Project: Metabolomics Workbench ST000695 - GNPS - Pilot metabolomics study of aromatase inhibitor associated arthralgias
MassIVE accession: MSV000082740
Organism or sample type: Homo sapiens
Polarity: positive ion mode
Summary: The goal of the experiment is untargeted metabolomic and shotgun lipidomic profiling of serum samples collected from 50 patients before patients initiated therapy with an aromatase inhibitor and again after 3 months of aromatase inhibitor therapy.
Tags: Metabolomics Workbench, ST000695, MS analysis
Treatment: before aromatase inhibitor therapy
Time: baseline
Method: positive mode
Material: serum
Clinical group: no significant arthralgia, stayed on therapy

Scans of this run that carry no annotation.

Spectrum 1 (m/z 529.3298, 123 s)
mz <- c(529.329, 512.442, 512.416, 499.799, 492.341, 492.280, 488.199, 473.128, 470.267, 445.195, 433.204, 335.235, 335.214, 335.118, 330.214, 330.200, 329.204, 328.219, 328.203, 328.192, 327.294, 177.115, 135.094, 134.091, 133.086, 104.109, 89.058, 59.064)
intensity <- c(100, 2, 7, 12, 17, 5, 3, 10, 4, 3, 4, 3, 7, 2, 6, 5, 12, 3, 3, 2, 6, 3, 3, 3, 3, 11, 2, 3)

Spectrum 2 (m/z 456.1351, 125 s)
mz <- c(456.134, 443.116, 433.122, 417.097, 415.106, 399.076, 369.069, 299.025)
intensity <- c(100, 13, 25, 4, 29, 77, 9, 12)

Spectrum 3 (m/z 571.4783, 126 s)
mz <- c(554.432, 511.193, 455.136, 372.231, 371.226, 327.205, 283.173, 178.115, 177.112, 134.089, 133.086, 89.060)
intensity <- c(30, 5, 9, 100, 84, 4, 4, 7, 19, 9, 34, 17)

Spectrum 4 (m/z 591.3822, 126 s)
mz <- c(591.384, 559.383, 533.342, 531.179, 474.270, 339.250, 59.063)
intensity <- c(100, 1, 3, 1, 1, 2, 5)

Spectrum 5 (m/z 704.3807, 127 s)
mz <- c(704.378, 510.354, 492.337, 184.073)
intensity <- c(17, 100, 7, 11)

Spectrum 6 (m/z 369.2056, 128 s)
mz <- c(369.210, 352.321, 352.290, 352.235, 352.204, 335.298, 321.190, 313.106, 309.022, 267.974, 191.035, 179.043, 149.023, 105.005, 102.063, 101.060, 59.075, 59.057)
intensity <- c(100, 10, 3, 14, 5, 3, 2, 20, 1, 1, 2, 2, 2, 3, 5, 2, 1, 4)

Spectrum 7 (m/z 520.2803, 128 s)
mz <- c(520.281, 503.253, 447.197, 369.185, 313.121, 283.108)
intensity <- c(10, 100, 46, 5, 21, 4)

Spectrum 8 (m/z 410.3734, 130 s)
mz <- c(410.379, 393.257, 393.229, 279.166, 261.169, 227.176, 222.897, 222.792, 203.130, 167.036, 149.024, 113.133, 71.089, 59.063, 57.079)
intensity <- c(75, 13, 40, 28, 10, 14, 7, 7, 7, 19, 100, 5, 5, 34, 6)

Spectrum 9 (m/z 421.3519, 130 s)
mz <- c(404.299, 386.289, 361.133, 330.162, 320.202, 294.228, 274.102, 257.002, 239.170, 239.149, 151.098, 139.004, 133.085, 89.059, 59.065)
intensity <- c(5, 39, 9, 4, 31, 4, 12, 12, 11, 100, 9, 6, 11, 5, 6)

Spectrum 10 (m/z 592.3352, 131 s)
mz <- c(592.336, 569.142, 557.458, 551.133, 536.098, 531.273, 513.088, 495.074, 479.048)
intensity <- c(44, 9, 9, 20, 18, 5, 6, 100, 14)

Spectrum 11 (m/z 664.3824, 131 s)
mz <- c(664.378, 647.356, 647.212, 535.238, 527.289, 517.235, 517.213, 379.064, 295.121, 265.106, 105.074)
intensity <- c(48, 100, 55, 18, 10, 8, 9, 12, 5, 5, 5)

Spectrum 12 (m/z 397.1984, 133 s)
mz <- c(397.204, 356.202, 352.320, 333.167, 315.161, 296.193, 295.201, 262.156, 256.958, 198.137, 195.125, 175.014, 150.025, 149.022, 135.081, 133.066, 119.086, 117.066, 115.061, 111.043, 105.072)
intensity <- c(100, 8, 29, 5, 17, 11, 6, 6, 10, 4, 4, 9, 10, 9, 4, 9, 89, 4, 4, 4, 4)

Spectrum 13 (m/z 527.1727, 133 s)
mz <- c(527.170, 510.418, 510.190, 509.413, 471.109, 454.121, 336.194, 328.215, 327.208, 280.115, 223.053, 221.141, 133.088)
intensity <- c(100, 6, 32, 2, 3, 12, 3, 2, 2, 4, 5, 1, 3)

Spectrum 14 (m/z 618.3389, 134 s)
mz <- c(618.345, 531.269, 263.129, 135.082, 119.089, 88.079)
intensity <- c(100, 30, 2, 2, 8, 9)

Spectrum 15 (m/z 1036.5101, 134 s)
mz <- c(1036.505, 548.298, 531.273, 397.202)
intensity <- c(24, 37, 100, 6)

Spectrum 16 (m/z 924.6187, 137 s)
mz <- c(924.616, 865.631, 847.621, 531.272, 394.352, 377.327, 195.122)
intensity <- c(15, 4, 5, 5, 100, 64, 31)

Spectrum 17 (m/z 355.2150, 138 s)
mz <- c(355.215, 313.205, 295.195)
intensity <- c(12, 25, 100)

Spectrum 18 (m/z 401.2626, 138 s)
mz <- c(401.266, 384.356, 384.228, 360.209, 360.187, 341.228, 337.192, 319.170, 317.141, 315.160, 301.140, 299.225, 295.191, 289.065, 281.216, 233.056, 149.020, 120.090, 119.086, 118.079, 103.961)
intensity <- c(100, 2, 4, 1, 2, 1, 1, 3, 1, 1, 2, 2, 1, 7, 2, 1, 1, 2, 2, 1, 1)

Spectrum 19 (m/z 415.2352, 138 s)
mz <- c(355.215, 313.205, 295.194, 119.086)
intensity <- c(25, 22, 100, 5)

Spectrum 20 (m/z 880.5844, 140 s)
mz <- c(863.598, 820.554, 548.301, 531.275, 411.177, 397.198, 350.324, 333.301)
intensity <- c(7, 6, 40, 100, 4, 5, 11, 5)

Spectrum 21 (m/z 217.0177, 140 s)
mz <- c(217.019, 199.099, 175.992, 175.987, 173.081, 155.071, 137.057, 111.044, 99.050, 83.049, 55.057, 53.042)
intensity <- c(100, 2, 2, 2, 11, 10, 1, 4, 1, 1, 2, 1)

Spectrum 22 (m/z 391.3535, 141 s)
mz <- c(391.351, 374.325, 355.309, 338.206, 328.259, 295.196, 286.220, 167.033, 149.023, 119.084, 113.133, 59.063)
intensity <- c(100, 6, 5, 3, 3, 4, 2, 3, 26, 3, 5, 52)

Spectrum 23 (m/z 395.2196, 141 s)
mz <- c(395.222, 378.329, 372.206, 354.195, 331.177, 313.167, 271.117, 257.101, 213.040, 209.085, 201.040, 199.028, 196.125, 195.124, 195.069, 185.010, 173.009, 170.995, 158.995, 156.981, 134.089, 133.087, 89.062)
intensity <- c(49, 48, 11, 42, 16, 100, 4, 4, 4, 4, 5, 5, 27, 38, 4, 8, 10, 15, 7, 12, 4, 10, 9)

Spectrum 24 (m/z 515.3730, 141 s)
mz <- c(515.372, 498.427, 480.406, 462.398, 455.181, 453.176, 411.175, 411.159, 291.193, 273.180, 265.195, 265.173, 247.166, 163.162, 100.115, 59.061)
intensity <- c(100, 7, 3, 13, 7, 3, 4, 1, 15, 15, 3, 22, 14, 3, 4, 8)

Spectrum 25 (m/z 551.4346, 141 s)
mz <- c(551.433, 534.291, 491.223, 478.181, 414.208, 413.324, 413.191, 356.286, 313.204, 309.135, 295.194, 238.168, 237.164, 120.089, 119.086)
intensity <- c(82, 100, 10, 10, 14, 5, 8, 6, 26, 6, 71, 10, 6, 9, 22)

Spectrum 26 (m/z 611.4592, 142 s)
mz <- c(594.505, 594.478, 594.382, 593.463, 576.470, 569.448, 558.475, 551.438, 540.450, 510.196, 490.224, 404.369, 355.219, 313.204, 295.194, 280.232, 279.227)
intensity <- c(4, 44, 8, 5, 52, 4, 8, 82, 6, 6, 6, 7, 11, 36, 100, 8, 11)

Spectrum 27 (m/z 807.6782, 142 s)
mz <- c(807.689, 747.465, 747.358, 687.349, 649.401, 613.442, 551.440, 551.415, 491.235, 490.245, 489.234, 489.206, 313.199, 295.195, 184.076)
intensity <- c(28, 5, 27, 31, 79, 37, 100, 16, 11, 11, 15, 7, 38, 68, 11)

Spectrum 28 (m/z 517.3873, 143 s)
mz <- c(517.383, 500.215, 499.375, 461.197, 461.175, 405.124, 321.241, 303.224, 301.215, 293.215, 279.116, 241.195, 239.159, 237.147, 237.138, 223.052, 219.141, 169.104)
intensity <- c(100, 2, 4, 18, 21, 11, 16, 2, 2, 3, 3, 3, 5, 17, 4, 2, 4, 1)

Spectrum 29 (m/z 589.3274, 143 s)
mz <- c(589.326, 531.274, 531.252, 529.183, 507.185, 395.227, 282.249, 195.035, 59.063)
intensity <- c(100, 1, 1, 3, 2, 1, 1, 1, 13)

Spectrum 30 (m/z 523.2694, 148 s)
mz <- c(523.274, 506.350, 505.424, 487.408, 481.231, 469.393, 463.312, 463.275, 463.234, 459.426, 421.227, 403.218, 345.280, 331.147, 329.325, 327.200, 235.147, 185.077, 184.073, 124.998, 119.084, 104.109, 59.063)
intensity <- c(100, 6, 14, 4, 3, 2, 3, 1, 10, 2, 2, 16, 2, 4, 2, 2, 4, 1, 10, 2, 1, 1, 12)

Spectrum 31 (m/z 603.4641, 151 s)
mz <- c(603.464, 339.220, 321.210)
intensity <- c(69, 18, 100)

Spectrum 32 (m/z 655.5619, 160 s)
mz <- c(638.304, 637.303, 582.243, 581.241, 526.182, 525.179)
intensity <- c(100, 6, 39, 14, 13, 6)

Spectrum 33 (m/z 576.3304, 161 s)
mz <- c(576.332, 531.270, 411.179, 397.196, 263.127, 133.066, 119.086)
intensity <- c(53, 100, 6, 8, 12, 5, 29)

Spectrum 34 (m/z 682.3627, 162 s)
mz <- c(682.360, 680.171, 637.301, 581.240, 525.181)
intensity <- c(100, 1, 21, 12, 3)

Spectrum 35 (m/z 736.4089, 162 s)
mz <- c(736.406, 706.263, 637.289, 581.247, 100.113, 83.088)
intensity <- c(100, 3, 3, 2, 12, 1)

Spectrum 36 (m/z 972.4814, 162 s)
mz <- c(972.478, 654.329, 637.302, 581.241)
intensity <- c(16, 27, 100, 16)

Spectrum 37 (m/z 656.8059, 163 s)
mz <- c(656.808, 640.310, 639.310, 637.300, 583.247, 582.243, 581.240, 527.183, 526.180)
intensity <- c(6, 10, 100, 24, 40, 10, 8, 9, 4)

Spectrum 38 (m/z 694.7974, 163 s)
mz <- c(694.805, 693.131, 686.289, 677.448, 677.384, 665.287, 658.427, 656.273, 654.310, 637.304, 634.446, 628.257, 581.237, 579.527, 525.182, 469.118, 59.063)
intensity <- c(84, 8, 49, 7, 27, 9, 7, 29, 11, 100, 23, 7, 56, 63, 26, 15, 70)

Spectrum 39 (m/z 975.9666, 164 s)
mz <- c(975.960, 967.443, 661.289, 660.289, 659.285, 655.332, 654.324, 639.311, 638.304, 637.302, 582.240, 581.240, 525.179)
intensity <- c(100, 7, 16, 65, 77, 11, 15, 27, 84, 99, 11, 17, 5)

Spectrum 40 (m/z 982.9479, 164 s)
mz <- c(982.942, 675.257, 654.335, 638.284, 637.302, 581.236)
intensity <- c(44, 100, 18, 5, 97, 17)

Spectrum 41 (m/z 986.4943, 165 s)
mz <- c(986.496, 683.363, 682.359, 675.245, 659.282, 654.331, 637.304, 581.240)
intensity <- c(24, 4, 85, 4, 5, 20, 100, 15)

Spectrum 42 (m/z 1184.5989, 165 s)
mz <- c(1184.596, 637.303, 548.299, 531.273, 397.200)
intensity <- c(38, 10, 8, 100, 5)

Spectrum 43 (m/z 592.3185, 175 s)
mz <- c(592.327, 575.463, 575.288, 557.457, 531.277, 433.153, 403.357, 377.090, 321.028)
intensity <- c(23, 19, 9, 20, 6, 100, 4, 51, 9)

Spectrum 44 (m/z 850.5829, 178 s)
mz <- c(850.585, 548.306, 531.271, 397.205, 320.320, 307.117, 303.288, 253.092, 119.085)
intensity <- c(24, 9, 100, 9, 11, 6, 17, 6, 8)

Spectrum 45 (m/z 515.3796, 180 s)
mz <- c(515.383, 513.753, 497.418, 497.299, 455.274, 453.219, 453.198, 416.224, 395.247, 339.219, 335.223, 321.255, 321.212, 237.087, 213.241, 195.029, 100.112, 59.063)
intensity <- c(100, 2, 2, 3, 48, 4, 8, 5, 19, 5, 6, 3, 40, 6, 2, 3, 6, 7)

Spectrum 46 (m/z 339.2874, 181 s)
mz <- c(339.284, 322.232, 294.212, 278.905, 256.968, 219.049, 219.020, 159.024, 158.994, 98.976, 83.090, 59.060)
intensity <- c(100, 4, 8, 4, 4, 11, 33, 6, 42, 47, 4, 4)

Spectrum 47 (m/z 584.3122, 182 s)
mz <- c(584.311, 567.474, 567.442, 549.441, 539.255, 483.185, 390.069, 372.068, 371.227, 231.073, 196.039, 195.037, 159.081, 107.053)
intensity <- c(81, 8, 6, 5, 100, 14, 16, 5, 6, 6, 5, 8, 31, 5)

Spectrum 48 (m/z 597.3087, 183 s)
mz <- c(597.307, 580.506, 579.521, 579.492, 562.493, 562.477, 561.480, 544.482, 537.277, 526.500, 455.162, 455.141, 407.387, 404.360, 403.210, 317.274, 299.262, 281.246, 279.241, 195.035, 59.062)
intensity <- c(100, 4, 1, 2, 9, 7, 4, 3, 4, 1, 1, 2, 1, 1, 1, 3, 3, 4, 1, 2, 10)

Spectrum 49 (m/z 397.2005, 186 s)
mz <- c(397.199, 294.948, 274.984, 263.127, 256.965, 250.084, 216.951, 150.029, 149.024, 119.086, 101.059, 98.976, 59.068)
intensity <- c(100, 14, 13, 19, 24, 16, 18, 22, 23, 52, 6, 8, 5)

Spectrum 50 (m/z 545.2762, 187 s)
mz <- c(545.282, 435.171, 379.107, 361.101, 229.001, 183.041)
intensity <- c(36, 100, 10, 4, 36, 16)

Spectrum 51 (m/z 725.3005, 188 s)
mz <- c(725.301, 195.036, 116.968)
intensity <- c(44, 100, 10)
